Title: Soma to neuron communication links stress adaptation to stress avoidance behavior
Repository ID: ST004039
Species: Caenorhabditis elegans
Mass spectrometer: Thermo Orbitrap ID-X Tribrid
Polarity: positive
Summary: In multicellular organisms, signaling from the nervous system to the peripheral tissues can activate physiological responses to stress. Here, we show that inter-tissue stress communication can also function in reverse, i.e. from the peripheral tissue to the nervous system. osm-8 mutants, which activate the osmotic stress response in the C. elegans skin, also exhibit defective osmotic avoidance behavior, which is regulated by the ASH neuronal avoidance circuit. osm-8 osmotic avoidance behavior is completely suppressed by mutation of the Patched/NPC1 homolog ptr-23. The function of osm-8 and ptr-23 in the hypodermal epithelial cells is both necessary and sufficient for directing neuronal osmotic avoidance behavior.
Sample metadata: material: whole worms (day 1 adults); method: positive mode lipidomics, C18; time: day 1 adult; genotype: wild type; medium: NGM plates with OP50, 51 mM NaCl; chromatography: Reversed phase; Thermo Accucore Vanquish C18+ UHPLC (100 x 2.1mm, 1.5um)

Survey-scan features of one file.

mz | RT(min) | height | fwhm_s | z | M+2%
625.519 | 9.24 | 2.8e5 | 9 | 1 | -
907.531 | 9.24 | 2.3e5 | 9 | 1 | -
930.606 | 9.24 | 2.3e5 | 8 | 1 | -
719.570 | 9.24 | 2.2e5 | 8 | - | -
928.591 | 9.24 | 1.8e5 | 6 | 1 | -
462.306 | 9.24 | 1.8e5 | 27 | - | -
352.233 | 9.24 | 1.7e5 | 26 | - | -
404.228 | 9.24 | 1.6e5 | 30 | - | -
460.290 | 9.24 | 1.6e5 | 29 | - | -
478.301 | 9.24 | 1.5e5 | 26 | - | -
464.285 | 9.27 | 2.1e5 | 27 | - | -
388.269 | 9.27 | 2.0e5 | 30 | - | -
738.507 | 9.32 | 1.4e6 | 9 | 1 | -
405.445 | 9.32 | 9.7e5 | 8 | 1 | -
890.638 | 9.32 | 7.7e5 | 9 | 1 | -
588.556 | 9.32 | 6.7e5 | 8 | 1 | -
688.491 | 9.32 | 5.1e5 | 9 | 1 | -
616.587 | 9.32 | 3.0e5 | 8 | 1 | -
716.522 | 9.32 | 2.8e5 | 9 | 1 | -
593.512 | 9.32 | 2.0e5 | 6 | - | -
788.592 | 9.32 | 1.5e5 | 6 | - | -
854.566 | 9.34 | 1.2e6 | 8 | 1 | 18
571.529 | 9.34 | 7.9e5 | 8 | 1 | -
1274.003 | 9.34 | 3.0e5 | 8 | 1 | 34
1300.019 | 9.34 | 2.0e5 | 6 | - | -
423.456 | 9.34 | 1.9e5 | 8 | - | -
790.535 | 9.37 | 1.1e6 | 11 | 1 | -
764.522 | 9.37 | 8.9e5 | 9 | 1 | -
554.441 | 9.37 | 7.0e5 | 9 | 1 | -
585.508 | 9.37 | 2.4e5 | 6 | - | -
612.483 | 9.37 | 1.5e5 | 8 | - | -
802.536 | 9.39 | 1.3e6 | 9 | 1 | -
806.608 | 9.39 | 8.6e5 | 6 | - | -
838.606 | 9.39 | 5.0e5 | 9 | 1 | 21
407.425 | 9.39 | 5.0e5 | 6 | 1 | -
652.493 | 9.39 | 2.3e5 | 11 | 1 | -
442.461 | 9.39 | 2.0e5 | 8 | - | -
768.507 | 9.42 | 2.6e5 | 8 | - | -
726.506 | 9.45 | 6.1e5 | 11 | 1 | -
806.704 | 9.45 | 1.7e5 | 11 | - | -
1208.337 | 9.45 | 1.7e5 | 12 | - | -
806.490 | 9.47 | 4.8e5 | 15 | 1 | -
844.525 | 9.47 | 2.2e5 | 24 | 1 | -
806.619 | 9.50 | 1.8e6 | 14 | 1 | -
806.504 | 9.50 | 8.2e5 | 11 | 1 | 18
818.060 | 9.50 | 4.7e5 | 14 | - | -
805.951 | 9.50 | 2.3e5 | 12 | 2 | -
923.683 | 9.50 | 2.2e5 | 14 | 1 | -
807.523 | 9.52 | 1.5e6 | 11 | 1 | -
807.611 | 9.52 | 7.5e5 | 12 | - | -
893.673 | 9.52 | 3.6e5 | 17 | 1 | -
1220.342 | 9.52 | 3.2e5 | 12 | 2 | -
806.633 | 9.55 | 1.0e6 | 11 | 1 | -
907.686 | 9.55 | 2.8e5 | 12 | 1 | -
806.463 | 9.55 | 2.4e5 | 11 | - | -
776.524 | 9.55 | 1.8e5 | 8 | - | -
1494.053 | 9.57 | 6.2e5 | 8 | 1 | 40
650.476 | 9.57 | 6.1e5 | 8 | 1 | -
1456.036 | 9.57 | 2.1e5 | 6 | - | -
864.622 | 9.60 | 1.8e6 | 26 | 1 | 17
512.467 | 9.60 | 1.6e5 | 6 | - | -
791.555 | 9.62 | 1.8e5 | 5 | - | -
703.575 | 9.65 | 1.7e6 | 9 | 1 | 11
782.531 | 9.67 | 3.6e5 | 15 | - | -
811.559 | 9.67 | 1.7e5 | 9 | 2 | -
766.536 | 9.70 | 1.9e6 | 15 | 1 | -
802.606 | 9.70 | 9.5e5 | 11 | 1 | 14
570.547 | 9.70 | 5.9e5 | 9 | 1 | -
742.561 | 9.70 | 4.6e5 | 9 | 1 | -
368.389 | 9.70 | 4.6e5 | 8 | 1 | -
1450.084 | 9.70 | 3.5e5 | 8 | 1 | 51
1486.106 | 9.70 | 3.1e5 | 6 | 1 | -
728.519 | 9.70 | 2.1e5 | 9 | 1 | -
787.617 | 9.70 | 1.6e5 | 6 | - | -
795.620 | 9.70 | 1.5e5 | 8 | - | -
816.551 | 9.73 | 1.5e6 | 11 | 1 | -
852.622 | 9.73 | 1.0e6 | 9 | 1 | -
782.508 | 9.75 | 2.0e5 | 18 | - | -
1462.084 | 9.75 | 1.8e5 | 8 | 1 | 39
840.622 | 9.80 | 1.4e6 | 17 | 1 | 13
754.538 | 9.80 | 9.4e5 | 9 | 1 | -
782.607 | 9.80 | 4.4e5 | 11 | - | -
740.520 | 9.80 | 3.6e5 | 9 | - | -
267.159 | 9.80 | 2.0e5 | 91 | - | -
714.507 | 9.83 | 1.6e6 | 9 | 1 | 8
776.591 | 9.83 | 2.1e5 | 8 | - | -
1458.053 | 9.83 | 1.5e5 | 9 | 1 | -
676.491 | 9.85 | 1.4e6 | 8 | 1 | 8
404.264 | 9.85 | 2.7e5 | 35 | - | -
406.243 | 9.88 | 3.4e5 | 26 | - | -
374.254 | 9.88 | 1.6e5 | 27 | - | -
464.285 | 9.88 | 1.6e5 | 20 | - | -
854.566 | 9.90 | 1.6e6 | 14 | 1 | 17
814.536 | 9.90 | 9.2e5 | 9 | 1 | -
850.606 | 9.90 | 9.2e5 | 9 | 1 | -
346.222 | 9.90 | 3.6e5 | 52 | 1 | -
837.612 | 9.90 | 2.9e5 | 9 | 1 | -
553.895 | 9.90 | 2.1e5 | 9 | 2 | -
879.659 | 9.90 | 2.0e5 | 9 | - | -
602.535 | 9.90 | 1.5e5 | 8 | - | -
890.638 | 9.93 | 1.0e6 | 14 | 1 | 18
698.499 | 9.93 | 5.5e5 | 8 | 1 | -
726.530 | 9.93 | 3.5e5 | 8 | 1 | -
364.233 | 9.93 | 2.6e5 | 24 | - | -
742.539 | 9.93 | 2.5e5 | 12 | 1 | -
832.532 | 9.93 | 2.3e5 | 15 | 1 | -
436.342 | 9.95 | 3.5e5 | 26 | - | -
448.291 | 9.95 | 2.3e5 | 23 | - | -
392.264 | 9.95 | 1.6e5 | 26 | - | -
432.296 | 9.95 | 1.5e5 | 35 | - | -
688.491 | 9.98 | 5.3e5 | 9 | 1 | -
790.538 | 9.98 | 3.9e5 | 11 | 1 | -
390.249 | 9.98 | 2.8e5 | 27 | 1 | -
334.222 | 9.98 | 2.1e5 | 30 | - | -
408.259 | 9.98 | 1.8e5 | 26 | - | -
413.266 | 9.98 | 1.8e5 | 24 | 1 | -
752.522 | 10.00 | 3.3e5 | 11 | 1 | -
640.588 | 10.00 | 3.3e5 | 9 | 1 | -
420.259 | 10.00 | 3.0e5 | 23 | - | -
858.600 | 10.00 | 2.3e5 | 9 | 1 | -
703.575 | 10.03 | 9.7e5 | 9 | 1 | 13
778.537 | 10.03 | 4.3e5 | 12 | 1 | -
814.607 | 10.03 | 3.2e5 | 9 | 1 | 13
802.606 | 10.05 | 8.1e5 | 9 | 1 | 17
1482.053 | 10.05 | 6.9e5 | 8 | 1 | 52
1476.007 | 10.05 | 6.4e5 | 8 | 1 | 53
760.488 | 10.05 | 3.7e5 | 9 | 1 | -
1494.053 | 10.05 | 2.1e5 | 6 | 1 | -
707.542 | 10.05 | 2.0e5 | 9 | - | -
255.159 | 10.05 | 1.8e5 | 61 | - | -
1488.100 | 10.08 | 6.2e5 | 8 | 1 | 45
841.570 | 10.08 | 5.3e5 | 9 | 1 | 18
730.538 | 10.11 | 1.1e6 | 9 | 1 | -
780.554 | 10.11 | 7.4e5 | 11 | 1 | -
782.521 | 10.11 | 5.2e5 | 11 | 1 | -
587.343 | 10.11 | 3.5e5 | 11 | 1 | -
783.525 | 10.11 | 2.1e5 | 12 | - | -
840.622 | 10.13 | 1.7e6 | 12 | 1 | 16
427.251 | 10.13 | 5.4e5 | 9 | - | -
604.370 | 10.13 | 4.1e5 | 9 | 1 | -
786.504 | 10.16 | 5.4e5 | 9 | 1 | -
782.531 | 10.16 | 2.5e5 | 9 | - | -
735.601 | 10.18 | 5.0e5 | 8 | 1 | -
794.530 | 10.18 | 3.8e5 | 11 | 1 | -
852.622 | 10.21 | 1.7e6 | 12 | 1 | 16
758.570 | 10.21 | 4.4e5 | 8 | - | -
794.506 | 10.21 | 2.1e5 | 11 | 1 | -
881.674 | 10.21 | 1.8e5 | 12 | 1 | -
770.616 | 10.26 | 2.1e5 | 9 | - | -
828.622 | 10.28 | 7.3e5 | 12 | 1 | 14
792.552 | 10.31 | 1.1e6 | 12 | - | -
741.526 | 10.31 | 8.3e5 | 18 | - | -
734.560 | 10.31 | 5.5e5 | 11 | - | -
683.464 | 10.31 | 1.6e5 | 11 | 1 | -
1496.067 | 10.31 | 1.6e5 | 9 | 1 | 42
752.522 | 10.33 | 1.6e6 | 11 | 1 | -
818.570 | 10.33 | 3.2e5 | 8 | - | -
714.507 | 10.36 | 9.7e5 | 11 | 1 | 11
664.491 | 10.36 | 9.6e5 | 9 | 1 | 8
1472.069 | 10.36 | 2.7e5 | 8 | 1 | 45
724.489 | 10.36 | 1.5e5 | 6 | - | -
808.521 | 10.38 | 3.1e5 | 17 | 1 | -
858.600 | 10.38 | 3.0e5 | 15 | 1 | 18
726.507 | 10.41 | 4.8e5 | 9 | 1 | -
733.585 | 10.41 | 4.6e5 | 9 | 1 | -
895.690 | 10.41 | 2.6e5 | 11 | 1 | 17
846.540 | 10.41 | 2.5e5 | 11 | 1 | -
1223.365 | 10.41 | 2.2e5 | 9 | 2 | -
925.700 | 10.41 | 1.8e5 | 18 | 1 | -
909.706 | 10.41 | 1.6e5 | 9 | 1 | -
740.523 | 10.43 | 1.7e6 | 18 | - | -
808.535 | 10.43 | 6.4e5 | 14 | 1 | -
809.628 | 10.43 | 3.6e5 | 8 | - | -
819.574 | 10.43 | 3.2e5 | 14 | 2 | -
808.649 | 10.43 | 3.1e5 | 9 | 1 | 27
851.634 | 10.43 | 2.8e5 | 8 | - | -
706.538 | 10.46 | 7.5e5 | 9 | 1 | 12
730.538 | 10.49 | 5.0e5 | 9 | 1 | -
421.440 | 10.49 | 4.4e5 | 8 | 1 | -
1484.069 | 10.49 | 4.0e5 | 8 | 1 | -
746.651 | 10.49 | 3.5e5 | 8 | 1 | -
790.574 | 10.49 | 1.7e5 | 8 | 1 | -
768.554 | 10.51 | 1.1e6 | 9 | 1 | -
439.451 | 10.51 | 2.9e5 | 8 | - | -
441.430 | 10.54 | 9.5e5 | 8 | 1 | -
830.628 | 10.54 | 2.6e5 | 15 | - | -
805.572 | 10.54 | 2.5e5 | 9 | - | -
1446.053 | 10.54 | 2.2e5 | 11 | 1 | 37
790.538 | 10.56 | 8.4e5 | 11 | 1 | -
782.060 | 10.56 | 2.3e5 | 11 | - | -
857.675 | 10.56 | 2.1e5 | 12 | - | -
732.596 | 10.56 | 1.9e5 | 12 | - | -
871.689 | 10.56 | 1.7e5 | 11 | 1 | -
817.553 | 10.59 | 2.9e5 | 15 | - | -
1464.100 | 10.61 | 5.0e5 | 11 | 1 | 42
732.510 | 10.61 | 2.0e5 | 14 | 1 | -
762.554 | 10.61 | 1.9e5 | 8 | 2 | -
858.677 | 10.61 | 1.8e5 | 11 | - | -
828.622 | 10.64 | 1.7e6 | 15 | 1 | -
1470.194 | 10.64 | 2.3e5 | 9 | 1 | 73
690.507 | 10.64 | 2.1e5 | 11 | 1 | -
737.641 | 10.66 | 9.4e5 | 11 | - | -
760.628 | 10.66 | 6.4e5 | 9 | 1 | -
852.621 | 10.66 | 4.3e5 | 14 | - | -
810.528 | 10.66 | 2.0e5 | 36 | 1 | -
790.607 | 10.69 | 4.7e5 | 18 | 1 | -
1484.069 | 10.69 | 4.0e5 | 9 | 1 | 41
756.554 | 10.71 | 5.7e5 | 11 | 1 | -
436.342 | 10.71 | 4.2e5 | 21 | - | -
404.264 | 10.71 | 2.5e5 | 23 | 1 | -
736.489 | 10.71 | 2.2e5 | 8 | - | -
360.238 | 10.71 | 2.1e5 | 26 | - | -
448.290 | 10.71 | 2.1e5 | 23 | - | -
408.259 | 10.71 | 2.0e5 | 21 | - | -
655.512 | 10.71 | 1.8e5 | 11 | - | -
392.264 | 10.71 | 1.7e5 | 21 | - | -
446.275 | 10.71 | 1.6e5 | 21 | - | -
739.598 | 10.74 | 3.4e5 | 9 | 1 | -
1472.069 | 10.74 | 3.2e5 | 11 | 1 | 38
364.233 | 10.74 | 2.7e5 | 21 | - | -
350.217 | 10.74 | 2.6e5 | 20 | - | -
334.222 | 10.74 | 2.3e5 | 21 | - | -
388.269 | 10.74 | 1.9e5 | 23 | - | -
402.249 | 10.74 | 1.6e5 | 24 | - | -
1490.115 | 10.76 | 3.2e5 | 9 | 1 | 55
762.505 | 10.76 | 2.5e5 | 8 | 1 | -
664.491 | 10.76 | 1.9e5 | 8 | - | -
1454.022 | 10.76 | 1.5e5 | 9 | 1 | 57
780.551 | 10.79 | 1.9e6 | 11 | 1 | -
1498.084 | 10.79 | 4.7e5 | 8 | 1 | -
758.605 | 10.79 | 3.4e5 | 9 | - | -
816.622 | 10.81 | 1.5e6 | 12 | 1 | 13
845.674 | 10.81 | 1.7e5 | 12 | - | -
856.582 | 10.84 | 5.4e5 | 12 | 1 | 18
1492.037 | 10.84 | 3.5e5 | 8 | 1 | 48
892.653 | 10.87 | 6.0e5 | 11 | 1 | 18
720.554 | 10.87 | 4.3e5 | 12 | 1 | -
792.591 | 10.89 | 8.2e5 | 9 | 1 | 20
854.638 | 10.89 | 3.0e5 | 12 | 1 | -
774.504 | 10.92 | 6.7e5 | 9 | 1 | 13
840.623 | 10.92 | 2.7e5 | 9 | 1 | -
804.552 | 10.92 | 2.7e5 | 8 | 1 | -
464.285 | 10.92 | 1.8e5 | 20 | - | -
728.523 | 10.94 | 1.3e6 | 12 | 1 | 14
654.509 | 10.94 | 7.8e5 | 9 | 1 | 14
1006.767 | 10.94 | 2.7e5 | 8 | - | -
413.266 | 10.94 | 2.2e5 | 20 | - | -
830.566 | 10.97 | 1.8e6 | 9 | 1 | 17
866.638 | 10.97 | 1.6e6 | 8 | 1 | 14
751.620 | 10.97 | 4.2e5 | 8 | 1 | -
631.497 | 10.97 | 3.4e5 | 8 | 1 | -
673.543 | 10.97 | 2.5e5 | 8 | 1 | -
644.492 | 10.97 | 1.8e5 | 9 | - | -
756.554 | 10.99 | 1.8e6 | 11 | 1 | -
586.438 | 10.99 | 1.6e6 | 9 | 1 | 10
718.537 | 10.99 | 3.0e5 | 14 | 1 | -
741.526 | 11.02 | 1.0e6 | 9 | - | -
1235.866 | 11.02 | 2.2e5 | 6 | - | -
858.538 | 11.02 | 2.0e5 | 15 | 1 | -
820.534 | 11.04 | 8.7e5 | 12 | 1 | -
825.575 | 11.04 | 2.6e5 | 12 | 2 | -
820.679 | 11.04 | 1.7e5 | 11 | 1 | -
832.077 | 11.07 | 3.7e5 | 11 | 2 | -
907.690 | 11.07 | 3.6e5 | 9 | 1 | -
1241.364 | 11.07 | 2.7e5 | 9 | 2 | -
921.704 | 11.07 | 2.2e5 | 11 | 1 | -
937.698 | 11.12 | 1.8e5 | 12 | 1 | -
788.520 | 11.14 | 1.6e5 | 9 | - | -
664.491 | 11.17 | 5.9e5 | 9 | 1 | -
818.567 | 11.19 | 1.6e6 | 9 | 1 | -
854.638 | 11.19 | 1.2e6 | 9 | 1 | 17
334.222 | 11.19 | 2.4e5 | 11 | - | -
408.259 | 11.19 | 1.9e5 | 11 | - | -
780.551 | 11.22 | 1.2e6 | 11 | 1 | -
816.622 | 11.22 | 9.2e5 | 9 | 1 | 12
744.554 | 11.22 | 5.9e5 | 11 | 1 | -
793.572 | 11.22 | 3.1e5 | 8 | - | -
796.536 | 11.22 | 2.7e5 | 11 | 1 | -
796.625 | 11.22 | 2.5e5 | 8 | - | -
796.633 | 11.22 | 2.2e5 | 11 | - | -
748.528 | 11.25 | 4.1e5 | 9 | 1 | -
1486.084 | 11.25 | 3.2e5 | 12 | 1 | 50
819.588 | 11.25 | 3.0e5 | 11 | - | -
1478.115 | 11.25 | 1.8e5 | 8 | 1 | -
1448.069 | 11.27 | 1.8e5 | 9 | 1 | 55
774.503 | 11.27 | 1.8e5 | 9 | - | -
1480.038 | 11.27 | 1.5e5 | 8 | 1 | -
778.538 | 11.30 | 1.4e6 | 17 | 1 | -
717.591 | 11.30 | 1.2e6 | 11 | 1 | 11
1442.022 | 11.30 | 2.5e5 | 9 | 1 | 69
455.446 | 11.30 | 1.6e5 | 6 | - | -
784.646 | 11.32 | 6.0e5 | 11 | - | -
784.622 | 11.32 | 5.2e5 | 17 | 1 | -
1498.083 | 11.32 | 2.9e5 | 9 | 1 | -
784.509 | 11.32 | 2.4e5 | 11 | - | -
1474.084 | 11.35 | 1.2e6 | 12 | 1 | 48
796.078 | 11.35 | 3.9e5 | 11 | 1 | -
1436.069 | 11.35 | 3.0e5 | 12 | 1 | 50
885.706 | 11.35 | 2.1e5 | 12 | 1 | -
822.540 | 11.35 | 1.9e5 | 15 | 1 | -
871.689 | 11.37 | 2.9e5 | 12 | 1 | -
746.525 | 11.37 | 2.2e5 | 12 | 1 | -
1187.366 | 11.37 | 2.0e5 | 6 | 2 | -
1492.131 | 11.40 | 9.0e5 | 9 | 1 | 42
680.524 | 11.40 | 8.0e5 | 14 | 1 | 11
776.570 | 11.40 | 2.0e5 | 11 | 2 | -
768.551 | 11.42 | 1.2e6 | 15 | 1 | -
794.569 | 11.42 | 1.0e6 | 9 | 1 | -
804.622 | 11.42 | 7.1e5 | 14 | 1 | 16
749.615 | 11.42 | 1.6e5 | 8 | - | -
864.623 | 11.50 | 3.5e5 | 8 | 1 | -
828.551 | 11.50 | 3.2e5 | 8 | 1 | -
1462.084 | 11.50 | 2.0e5 | 8 | 1 | -
1448.069 | 11.50 | 1.9e5 | 8 | - | -
851.626 | 11.50 | 1.6e5 | 6 | 1 | -
793.556 | 11.52 | 2.1e5 | 8 | - | -
738.505 | 11.52 | 1.8e5 | 9 | 1 | -
796.524 | 11.55 | 1.6e5 | 9 | - | -
1486.085 | 11.57 | 6.8e5 | 8 | 1 | 54
845.674 | 11.57 | 2.5e5 | 9 | 1 | -
759.609 | 11.57 | 2.4e5 | 6 | - | -
770.061 | 11.57 | 2.2e5 | 8 | - | -
614.572 | 11.60 | 2.4e5 | 8 | - | -
758.510 | 11.60 | 1.9e5 | 9 | - | -
859.690 | 11.60 | 1.5e5 | 11 | 1 | -
1498.084 | 11.63 | 2.9e5 | 8 | - | -
844.582 | 11.63 | 2.2e5 | 17 | 1 | -
880.654 | 11.63 | 1.8e5 | 17 | 1 | -
478.301 | 11.63 | 1.5e5 | 24 | - | -
830.638 | 11.65 | 4.0e5 | 9 | 1 | -
390.249 | 11.65 | 2.7e5 | 24 | 1 | -
778.574 | 11.65 | 2.3e5 | 11 | 1 | -
782.570 | 11.68 | 6.2e5 | 11 | 1 | -
436.342 | 11.68 | 5.1e5 | 12 | 1 | -
751.619 | 11.68 | 4.2e5 | 8 | 1 | -
750.543 | 11.68 | 2.2e5 | 9 | 1 | -
448.290 | 11.68 | 2.2e5 | 21 | - | -
392.264 | 11.68 | 2.0e5 | 23 | - | -
408.259 | 11.68 | 2.0e5 | 23 | - | -
434.275 | 11.68 | 1.9e5 | 12 | - | -
413.266 | 11.68 | 1.8e5 | 12 | 1 | -
388.269 | 11.68 | 1.7e5 | 26 | - | -
348.238 | 11.68 | 1.7e5 | 26 | - | -
378.249 | 11.68 | 1.5e5 | 11 | - | -
462.306 | 11.68 | 1.5e5 | 21 | - | -
744.554 | 11.70 | 7.8e5 | 9 | 1 | -
628.551 | 11.70 | 6.6e5 | 8 | 1 | -
720.554 | 11.70 | 4.8e5 | 9 | 1 | -
420.259 | 11.70 | 3.3e5 | 20 | - | -
404.264 | 11.70 | 3.0e5 | 23 | 1 | -
350.217 | 11.70 | 2.9e5 | 21 | - | -
274.165 | 11.70 | 2.5e5 | 216 | - | -
604.494 | 11.70 | 2.0e5 | 9 | - | -
446.275 | 11.70 | 1.6e5 | 15 | - | -
788.520 | 11.70 | 1.5e5 | 6 | - | -
644.619 | 11.73 | 1.1e6 | 8 | 1 | 11
818.567 | 11.73 | 1.0e6 | 11 | 1 | -
621.543 | 11.73 | 7.6e5 | 8 | 1 | -
854.638 | 11.73 | 6.0e5 | 14 | 1 | -
451.487 | 11.73 | 5.9e5 | 8 | 1 | -
792.552 | 11.73 | 3.5e5 | 11 | 1 | -
691.510 | 11.73 | 3.1e5 | 11 | - | -
1431.099 | 11.73 | 2.0e5 | 6 | - | -
796.536 | 11.73 | 1.6e5 | 8 | - | -
671.593 | 11.75 | 1.1e6 | 8 | 1 | 12
547.399 | 11.75 | 9.6e5 | 9 | 1 | -
856.582 | 11.75 | 4.7e5 | 11 | 1 | -
892.653 | 11.75 | 3.0e5 | 11 | 1 | -
642.603 | 11.75 | 2.8e5 | 8 | 1 | -
828.622 | 11.75 | 2.1e5 | 9 | - | -
656.582 | 11.78 | 1.5e6 | 9 | 1 | -
635.522 | 11.78 | 1.1e6 | 9 | 1 | 11
700.645 | 11.78 | 8.4e5 | 9 | 1 | 14
1388.128 | 11.78 | 7.6e5 | 8 | 1 | 31
1243.100 | 11.78 | 5.6e5 | 6 | 1 | 36
1409.117 | 11.78 | 4.6e5 | 8 | 1 | -
714.660 | 11.78 | 3.5e5 | 8 | 1 | -
1447.133 | 11.78 | 2.9e5 | 6 | 1 | 39
1226.073 | 11.78 | 2.6e5 | 6 | - | -
1397.118 | 11.78 | 2.2e5 | 9 | 1 | 44
1443.102 | 11.78 | 2.0e5 | 9 | 1 | 86
686.629 | 11.78 | 1.9e5 | 8 | - | -
672.614 | 11.78 | 1.5e5 | 8 | - | -
441.467 | 11.80 | 1.5e6 | 9 | 1 | 7
405.445 | 11.80 | 7.4e5 | 9 | 1 | -
753.648 | 11.80 | 6.2e5 | 8 | - | -
1421.117 | 11.80 | 5.3e5 | 9 | 1 | 75
732.554 | 11.80 | 5.1e5 | 12 | 1 | -
753.555 | 11.80 | 2.6e5 | 11 | - | -
423.456 | 11.80 | 1.9e5 | 8 | - | -
753.683 | 11.80 | 1.7e5 | 9 | - | -
764.604 | 11.83 | 2.9e5 | 9 | 2 | -
840.718 | 11.83 | 2.8e5 | 11 | - | -
854.733 | 11.83 | 1.8e5 | 11 | 1 | -
1365.139 | 11.83 | 1.5e5 | 6 | - | -
811.666 | 11.86 | 1.7e6 | 14 | 1 | 14
753.658 | 11.86 | 9.6e5 | 11 | 1 | -
753.577 | 11.86 | 9.5e5 | 8 | 1 | -
830.567 | 11.86 | 8.4e5 | 11 | 1 | -
866.638 | 11.86 | 5.8e5 | 14 | 1 | -
